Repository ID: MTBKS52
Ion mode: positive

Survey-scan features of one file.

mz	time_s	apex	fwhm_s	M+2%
488.253	695	4.9e1	9	-
112.518	695	1.6e1	11	-
288.639	695	1.4e1	6	-
598.304	695	1.4e1	5	-
184.987	696	3.5e1	10	-
159.965	696	9.4e0	3	-
145.953	696	8.1e0	6	-
410.200	696	9.7e0	6	-
540.771	696	8.1e0	7	-
580.288	697	3.4e1	6	-
982.566	697	1.0e1	5	-
412.221	697	2.2e1	6	-
508.287	698	1.8e1	7	-
560.393	698	1.2e1	5	-
114.976	698	7.1e0	3	-
125.970	698	6.1e0	4	-
406.184	699	8.1e0	3	-
156.987	699	1.2e1	4	-
101.074	699	8.1e0	5	-
509.276	699	6.1e0	4	-
507.280	700	4.7e1	8	-
632.196	700	1.4e1	3	-
117.957	700	1.0e1	4	-
287.630	701	2.1e1	4	-
128.953	701	2.7e1	17	-
504.285	702	7.8e0	5	-
171.988	702	6.3e0	6	-
139.992	702	4.4e1	16	-
143.964	702	3.4e1	12	-
454.303	703	2.6e1	5	-
354.282	703	2.2e1	4	-
633.218	703	2.0e1	4	-
241.894	703	2.0e1	6	-
494.331	703	1.1e1	3	-
497.343	703	3.4e1	7	-
601.264	703	9.1e0	3	-
100.510	704	3.2e1	45	-
632.193	704	1.1e1	3	-
487.155	704	1.0e1	2	-
245.879	704	6.1e0	6	-
